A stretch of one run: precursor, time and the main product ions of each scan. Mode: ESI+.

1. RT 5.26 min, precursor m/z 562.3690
137.0955 5%
159.1149 5%
272.1644 40%
273.1678 9%
355.4308 4%
515.2305 6%
562.3661 100%

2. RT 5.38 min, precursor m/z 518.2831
135.1162 6%
151.0832 7%
166.1195 5%
395.2263 33%
396.2297 9%
413.2361 35%
414.2389 19%
431.2487 100%
432.2546 29%
433.2535 10%
435.2441 5%
441.3023 5%
449.2583 97%
450.2596 17%
451.2559 5%
465.2594 5%
466.2584 5%
467.2685 83%
468.2784 20%
469.2679 4%
485.2827 9%
516.3795 6%

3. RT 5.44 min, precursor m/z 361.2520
109.1019 11%
137.0949 6%
166.1249 29%
167.1292 6%
180.1401 13%
208.1340 100%
209.1409 5%

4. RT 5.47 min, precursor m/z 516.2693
121.0698 3%
180.9640 4%
204.9434 3%
352.9148 3%
360.1458 4%
383.3284 4%
424.2362 4%
429.2324 24%
430.2348 8%
431.2418 3%
432.2505 4%
447.2379 28%
448.2544 11%
449.2616 6%
463.2848 5%
465.2527 100%
466.2560 44%
467.2503 5%
467.2853 6%
476.1733 4%
493.2353 4%

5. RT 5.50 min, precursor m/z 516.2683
119.0927 6%
250.9360 7%
365.1763 6%
411.2158 8%
429.2299 19%
430.2389 7%
447.2450 44%
448.2477 7%
455.2717 7%
463.2944 5%
465.2526 100%
466.2615 38%

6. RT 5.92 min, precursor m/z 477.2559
93.0697 4%
279.0149 4%
357.1719 5%
395.2284 22%
411.2061 5%
413.2343 19%
431.2496 53%
432.2433 12%
433.2536 13%
435.2361 5%
449.2577 100%
450.2569 26%
451.2600 6%
467.2681 10%
468.2679 7%

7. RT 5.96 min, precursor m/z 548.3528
191.1506 5%
206.1200 9%
238.0545 5%
345.1731 6%
357.0701 5%
499.2442 6%
500.2332 7%
546.3350 6%
548.3530 100%

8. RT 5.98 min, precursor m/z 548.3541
154.1263 4%
206.1199 4%
216.1828 4%
255.2079 4%
264.2688 4%
333.1319 5%
357.2675 3%
367.2334 7%
395.2344 9%
431.2427 4%
432.2431 5%
437.2614 10%
449.2575 5%
450.2616 5%
481.2191 7%
482.2255 6%
499.2316 15%
500.2555 4%
505.2530 6%
517.2315 4%
546.3179 6%
548.3495 100%

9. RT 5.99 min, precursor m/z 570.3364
155.0710 40%
310.1666 43%
322.3093 40%
357.2740 80%
413.2446 42%
431.2478 100%
437.2624 59%
440.2642 46%
449.2532 76%
463.7072 56%
467.2759 59%
482.7219 38%
517.2549 60%
527.2813 40%
539.2183 38%
540.2307 53%
543.3130 54%
551.3168 48%
567.2108 56%
568.2242 48%
568.3629 40%

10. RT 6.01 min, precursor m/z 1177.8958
155.0714 1%
339.2669 4%
357.2786 100%
358.2827 24%
359.2900 4%
373.2740 3%
375.2895 46%
376.2932 12%
377.2969 2%
378.2968 1%
393.3015 9%
749.5649 1%
767.5840 11%
768.5790 4%
769.5913 1%
783.5732 5%
784.5810 3%
785.5929 98%
786.5971 46%
787.5993 12%
788.6033 4%

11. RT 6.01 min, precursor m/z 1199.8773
155.0687 4%
205.1084 1%
413.2658 37%
414.2717 11%
415.2821 81%
416.2861 24%
417.2889 4%
433.2916 13%
434.2919 3%
608.4125 1%
608.9207 2%
805.5632 8%
806.5605 3%
807.5734 100%
808.5773 54%
809.5781 16%
810.5811 3%

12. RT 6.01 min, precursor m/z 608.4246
355.2624 3%
357.2791 100%
358.2816 33%
359.2872 5%
402.2570 3%
402.7580 4%
403.2676 4%
403.7667 7%
410.2591 7%
410.7597 6%
411.2665 17%
411.7682 9%
412.2737 7%
412.7763 4%
421.2902 3%
421.7889 4%
431.2489 4%
447.2383 6%
449.2508 4%
450.2595 3%
599.4136 3%
608.4187 6%

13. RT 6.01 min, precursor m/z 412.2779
93.0707 5%
95.0857 5%
109.1015 5%
121.1015 5%
135.1177 8%
147.1153 10%
149.1312 5%
163.1483 5%
175.1462 6%
195.1399 9%
215.1787 7%
229.1992 5%
238.2528 5%
261.1857 5%
275.2047 6%
337.2531 6%
339.2677 9%
355.2628 11%
357.2795 100%
358.2822 20%
373.2765 7%
395.2270 6%

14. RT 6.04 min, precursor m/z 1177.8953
155.0762 9%
213.1123 6%
357.2774 92%
358.2828 32%
373.2740 4%
374.2786 7%
375.2913 40%
376.2885 14%
393.3015 6%
411.1836 4%
420.1183 4%
767.5850 8%
768.5823 6%
783.5736 17%
784.5676 12%
785.5918 100%
786.5963 53%
787.5976 21%

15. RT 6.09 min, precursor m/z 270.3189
84.9594 6%
85.1012 6%
102.1286 9%
105.0703 3%
132.9305 3%
136.9293 4%
184.2100 4%
186.2218 49%
187.2193 3%
270.3162 100%

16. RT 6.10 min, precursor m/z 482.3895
98.9841 4%
154.1292 4%
166.1216 14%
184.0750 5%
197.1128 4%
216.9852 5%
250.2174 38%
251.2218 10%
268.2274 100%
268.7520 4%
269.2285 16%
270.2318 5%
282.2434 12%
299.2602 8%
307.2843 10%
423.1815 8%
482.3838 14%

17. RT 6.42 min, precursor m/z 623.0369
287.9506 4%
289.9446 6%
331.9521 6%
351.9626 8%
393.9716 15%
413.9769 7%
415.9736 11%
455.9903 14%
457.9852 5%
475.9973 14%
477.9897 30%
478.9875 7%
540.0067 94%
541.0079 8%
558.0189 27%
559.0240 4%
623.0327 100%

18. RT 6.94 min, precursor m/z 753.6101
135.1168 4%
149.1332 8%
163.1486 6%
177.1653 6%
191.1801 4%
195.1378 6%
209.1543 5%
217.1961 3%
223.1705 3%
231.2101 3%
235.1705 3%
237.1858 3%
245.2281 4%
249.1852 6%
263.2009 6%
277.2167 3%
323.2755 10%
341.2840 18%
342.2873 4%
359.2947 100%
360.2981 27%
361.3026 4%

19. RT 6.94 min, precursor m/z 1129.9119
169.1227 1%
223.1694 1%
245.2263 1%
323.2746 1%
341.2845 8%
342.2872 2%
357.2794 1%
359.2949 100%
360.2986 26%
361.3016 4%
699.5707 2%
717.5804 1%
718.5849 1%
735.5942 5%
736.5948 3%
753.6034 10%
754.6046 5%
755.6120 2%

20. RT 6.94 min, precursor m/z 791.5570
177.1635 2%
217.1961 1%
359.2934 8%
360.3023 2%
415.2512 27%
416.2575 8%
417.2612 2%
421.2730 2%
433.2631 54%
434.2210 1%
434.2666 12%
435.2697 4%
451.2739 100%
452.2764 24%
453.2795 4%
469.2802 2%
576.3837 2%
594.8986 2%
755.5300 4%
756.5375 2%
773.5344 3%
791.5496 84%

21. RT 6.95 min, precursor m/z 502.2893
397.2418 24%
398.2432 9%
399.2516 2%
401.2484 1%
415.2519 54%
416.2552 14%
417.2596 1%
433.2629 70%
434.2662 20%
435.2693 3%
451.2723 100%
452.2774 30%
453.2796 6%
456.2734 1%
461.2627 1%
469.2880 2%
470.2864 1%
474.2858 1%
499.3380 2%
500.3457 1%

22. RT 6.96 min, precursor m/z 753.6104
109.1020 3%
135.1178 7%
149.1331 7%
151.1489 3%
163.1478 6%
169.1232 4%
177.1648 4%
181.1219 3%
195.1387 10%
203.1797 3%
209.1554 4%
223.1701 5%
245.2274 4%
249.1847 6%
263.2011 5%
277.2158 3%
323.2749 10%
341.2844 14%
342.2860 5%
359.2947 100%
360.2984 28%
361.3020 3%

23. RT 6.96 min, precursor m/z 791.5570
155.0686 1%
341.2792 2%
359.2955 7%
397.2485 1%
398.2424 1%
415.2537 24%
416.2566 6%
419.2418 1%
433.2637 38%
434.2208 2%
434.2693 15%
437.2673 1%
451.2743 100%
452.2757 27%
453.2819 5%
455.2697 2%
494.8251 1%
576.3898 1%
576.8804 4%
621.4312 1%
755.5197 1%
791.5470 80%

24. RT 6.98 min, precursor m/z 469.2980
67.0551 7%
90.9769 6%
98.9851 50%
116.9963 6%
155.0108 100%
173.0189 13%
229.0500 10%
239.0906 7%
421.2661 37%
422.2747 17%
423.2717 7%
451.2755 6%

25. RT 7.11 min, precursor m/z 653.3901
123.0803 6%
451.2106 6%
653.3872 100%

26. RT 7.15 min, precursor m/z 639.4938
321.2116 12%
322.2172 3%
339.2214 80%
340.2250 12%
341.2275 3%
343.2196 1%
357.2319 100%
358.2346 22%
359.2354 3%
361.2183 1%
375.2419 44%
376.2453 6%
377.2475 1%
639.4853 18%

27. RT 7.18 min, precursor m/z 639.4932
321.2109 13%
322.2177 3%
339.2218 71%
340.2249 15%
341.2238 2%
343.2124 1%
345.2367 1%
357.2321 100%
358.2349 23%
359.2392 2%
375.2429 43%
376.2454 10%
639.4883 24%

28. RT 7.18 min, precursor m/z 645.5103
89.0594 1%
133.0841 2%
149.1357 2%
343.2140 4%
345.2384 100%
346.2415 19%
346.2716 20%
347.2448 3%
357.2437 1%
358.2379 3%
359.2315 2%
361.2265 4%
362.2333 2%
363.2516 1%
375.2379 2%
376.2469 1%
379.2379 3%
643.4801 2%

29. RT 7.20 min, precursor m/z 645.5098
209.0925 2%
273.0656 2%
323.1484 2%
342.2214 3%
343.2115 4%
345.2388 100%
346.2430 23%
346.2697 19%
347.2111 2%
347.2418 3%
347.2713 2%
357.2322 5%
358.2462 2%
359.2338 2%
361.2260 4%
376.2406 2%
379.2328 3%
642.4955 4%
643.4775 2%
644.0062 2%

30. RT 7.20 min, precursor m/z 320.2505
81.0708 64%
109.1014 93%
111.0823 61%
135.1194 53%
153.1272 100%
163.1476 56%
218.8800 69%
223.2112 57%

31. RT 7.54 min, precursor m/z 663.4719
339.2901 3%
663.4670 100%

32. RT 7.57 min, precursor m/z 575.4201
304.8515 2%
575.4128 100%

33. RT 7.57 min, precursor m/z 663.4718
211.9879 5%
353.2086 6%
355.2546 7%
663.4664 100%

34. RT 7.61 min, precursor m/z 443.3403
288.5861 3%
338.2110 2%
443.3349 100%

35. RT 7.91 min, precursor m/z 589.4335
316.8615 5%
519.2670 5%
589.4307 100%

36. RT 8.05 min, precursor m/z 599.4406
318.7455 2%
319.1945 50%
320.1985 10%
337.1532 2%
337.2054 100%
338.2086 9%
355.2149 21%

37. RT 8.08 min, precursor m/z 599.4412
163.0724 4%
181.0842 3%
319.1950 49%
320.1971 8%
325.2110 4%
337.2048 100%
338.2079 22%
355.2212 6%
597.5931 3%

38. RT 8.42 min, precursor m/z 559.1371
316.9035 4%
341.1707 3%
346.7839 3%
358.0674 4%
374.1032 4%
559.1291 100%

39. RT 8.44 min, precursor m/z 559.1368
80.9467 1%
223.0644 3%
224.0591 1%
283.0533 2%
285.0110 2%
300.0673 2%
302.0586 1%
356.0688 2%
357.0655 4%
559.1304 100%

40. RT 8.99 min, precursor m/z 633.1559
225.0612 5%
355.0615 5%
356.0714 5%
357.0673 6%
371.1011 4%
633.1498 100%

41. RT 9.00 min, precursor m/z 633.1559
73.0464 2%
80.9497 1%
107.9669 1%
184.8865 1%
223.0649 2%
224.0748 1%
285.0076 1%
287.0144 2%
301.0640 3%
342.0214 1%
355.0710 3%
356.0732 4%
357.0689 7%
358.0721 2%
374.1048 1%
429.0872 1%
430.0912 1%
633.1492 100%

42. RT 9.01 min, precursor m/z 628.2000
71.9756 6%
73.0483 9%
149.0438 6%
223.0644 29%
224.0687 14%
225.0458 12%
266.9984 14%
281.0516 12%
285.0084 13%
286.0082 10%
287.0095 8%
297.0819 9%
299.0609 37%
300.0636 10%
341.0159 12%
355.0699 100%
356.0746 18%
357.0678 21%
359.0297 30%
360.0271 6%
371.1001 30%
372.1035 10%

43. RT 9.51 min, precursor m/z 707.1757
185.8905 1%
190.9032 2%
223.0633 1%
224.0651 2%
225.0675 1%
226.0599 1%
281.0516 1%
299.0603 2%
300.0583 2%
301.0625 2%
341.0233 1%
355.0688 2%
356.0705 3%
357.0760 4%
358.0680 2%
359.0325 1%
361.0297 1%
371.1046 3%
430.0807 1%
431.0827 1%
495.2701 1%
707.1669 100%

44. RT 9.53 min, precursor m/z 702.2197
73.0477 16%
149.0452 14%
223.0643 50%
224.0625 9%
225.0434 9%
267.0043 10%
281.0511 11%
285.0117 37%
286.0114 11%
299.0629 34%
300.0611 8%
301.0602 8%
341.0213 22%
355.0706 100%
356.0764 27%
357.0651 29%
359.0316 32%
371.1021 21%
372.0978 12%
429.0854 17%
430.0880 12%
431.0934 13%

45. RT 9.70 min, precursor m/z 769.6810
179.0033 21%
180.0016 6%
190.9048 6%
194.9978 18%
196.9821 6%
197.0124 8%
229.0024 16%
231.0217 5%
267.0894 6%
272.9687 5%
282.8940 5%
298.1053 5%
435.2779 10%
622.9315 5%
767.4106 6%
769.6727 100%

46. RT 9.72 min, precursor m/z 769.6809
133.9769 4%
178.9982 6%
180.9813 6%
194.9975 8%
199.0060 4%
210.9915 12%
213.0061 15%
214.0064 4%
221.1687 4%
229.0042 7%
249.0745 5%
267.0924 5%
284.8186 6%
435.2766 5%
450.3002 5%
567.5888 4%
769.6777 100%

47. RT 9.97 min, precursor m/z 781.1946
223.0664 4%
225.0613 2%
281.0497 3%
285.0099 2%
297.0847 3%
298.0854 2%
299.0611 3%
300.0668 4%
301.0595 2%
343.0122 3%
355.0689 15%
356.0709 11%
357.0698 10%
358.0754 3%
359.0286 7%
360.0272 4%
361.0309 2%
371.0996 4%
372.1020 5%
373.0998 5%
431.0873 3%
781.1860 100%

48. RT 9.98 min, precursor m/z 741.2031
147.0666 17%
149.0442 16%
167.0537 9%
207.0316 8%
221.0848 18%
225.0426 8%
239.0970 23%
281.0507 30%
299.0609 100%
300.0648 27%
301.0562 7%
341.0176 11%
342.0219 11%
355.0688 17%
359.0307 40%
360.0280 27%
415.0396 23%
416.0359 9%
417.0440 9%
429.0907 18%
430.0836 7%
503.1058 11%

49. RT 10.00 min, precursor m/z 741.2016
73.0465 26%
149.0436 22%
167.0589 13%
221.0831 14%
225.0424 21%
226.0461 11%
239.0968 16%
240.0956 20%
281.0511 39%
299.0618 100%
300.0618 34%
301.0562 16%
341.0211 11%
342.0135 11%
344.9720 12%
355.0735 16%
356.0701 13%
359.0320 31%
360.0309 14%
415.0383 22%
416.0342 14%
503.1042 14%

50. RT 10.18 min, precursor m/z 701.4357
267.1253 5%
355.0678 11%
359.0287 7%
429.0940 6%
701.4293 100%

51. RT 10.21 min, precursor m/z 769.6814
179.0041 11%
180.0066 4%
181.0849 6%
182.9954 5%
184.8883 4%
194.9944 17%
197.0118 12%
210.9905 6%
213.0062 5%
214.9858 5%
229.0037 16%
232.9971 4%
267.0886 4%
285.0159 4%
297.0952 4%
435.2768 9%
449.2912 5%
649.4105 5%
769.6716 100%

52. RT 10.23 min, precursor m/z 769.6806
164.9863 4%
179.0030 14%
194.9960 25%
197.0081 13%
198.9972 4%
199.0096 4%
213.0100 7%
214.0137 4%
229.0027 13%
247.0103 5%
267.0943 8%
281.1030 8%
311.1487 8%
372.0251 4%
417.2699 5%
435.2746 13%
436.2837 10%
450.2983 4%
542.0324 4%
642.5014 4%
766.7239 4%
769.6748 100%

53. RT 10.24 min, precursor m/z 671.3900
303.3166 5%
338.3396 6%
339.3411 5%
428.2609 5%
442.1266 5%
669.5326 4%
671.3820 100%

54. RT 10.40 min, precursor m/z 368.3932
69.0692 5%
88.0775 6%
95.0852 4%
100.0774 3%
102.0920 11%
109.0663 4%
115.9636 3%
116.1076 4%
122.1070 3%
123.0432 7%
123.0796 4%
135.1183 4%
149.1341 5%
156.9931 3%
231.0703 3%
285.0100 6%
368.3898 100%

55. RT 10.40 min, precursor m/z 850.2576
149.0453 9%
223.0642 20%
281.0524 10%
285.0081 9%
297.0836 10%
299.0610 30%
300.0643 6%
355.0702 100%
356.0726 32%
357.0698 21%
359.0279 21%
360.0305 7%
371.1005 53%
372.1034 28%
373.0963 13%
415.0397 6%
429.0905 31%
430.0862 12%
431.0865 7%
445.1185 19%
446.1186 10%
503.1101 7%

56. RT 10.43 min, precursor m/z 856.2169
223.0645 21%
224.0641 24%
281.0522 15%
285.0121 18%
299.0657 32%
300.0626 29%
301.0633 29%
355.0705 88%
356.0711 66%
357.0679 100%
358.0717 43%
359.0258 24%
371.0998 66%
372.1001 42%
373.0987 65%
374.0955 27%
429.0829 27%
430.0911 22%
431.0871 26%
445.1140 18%
446.1204 21%
447.1139 19%

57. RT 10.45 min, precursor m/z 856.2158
223.0652 11%
281.0551 10%
298.0792 10%
299.0644 19%
300.0630 10%
355.0703 57%
356.0717 38%
357.0676 43%
358.0708 11%
359.0331 14%
360.0299 10%
361.0291 13%
371.0966 20%
372.0995 19%
373.1018 35%
374.1017 19%
417.0436 10%
429.0894 19%
430.0926 20%
431.0841 26%
432.0918 12%
856.2090 100%

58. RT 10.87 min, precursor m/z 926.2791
223.0649 10%
224.0687 8%
281.0516 11%
297.0805 10%
299.0652 18%
300.0643 12%
355.0710 100%
356.0710 29%
357.0717 19%
359.0295 31%
360.0320 9%
371.1023 91%
372.1010 21%
373.0992 14%
429.0905 61%
430.0900 19%
431.0912 8%
432.0922 7%
445.1212 43%
446.1201 14%
447.1206 12%
504.1081 10%

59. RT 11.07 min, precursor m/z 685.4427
237.1086 5%
303.1955 5%
361.1952 6%
449.1948 6%
683.6366 7%
685.4365 100%

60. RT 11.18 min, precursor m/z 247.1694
83.0620 11%
107.0616 10%
124.0878 100%
125.0915 8%
148.0878 30%
165.1138 5%

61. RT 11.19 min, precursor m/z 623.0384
290.0163 9%
334.9353 8%
351.9589 9%
393.9767 13%
413.9715 8%
415.9708 21%
455.9898 12%
475.9896 21%
477.9905 42%
540.0063 92%
558.0153 42%
621.4045 9%
621.4426 9%
623.0330 100%

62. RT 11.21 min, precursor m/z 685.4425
205.0457 1%
239.0838 1%
311.1505 1%
317.9155 1%
391.9699 1%
460.2211 1%
497.2566 1%
683.3652 1%
685.4363 100%

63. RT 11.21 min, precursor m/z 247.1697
83.0597 12%
107.0607 14%
117.9613 7%
124.0871 100%
125.0911 11%
145.9695 4%
148.0867 33%
165.1138 7%

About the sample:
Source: Homo sapiens
Acquired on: maXis
Preparation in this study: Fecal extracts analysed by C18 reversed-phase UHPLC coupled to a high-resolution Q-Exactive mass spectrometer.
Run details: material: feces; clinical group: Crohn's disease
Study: IBD Severity Part 2 Human Samples
Tags: Human, IBD, Fecal, Serum
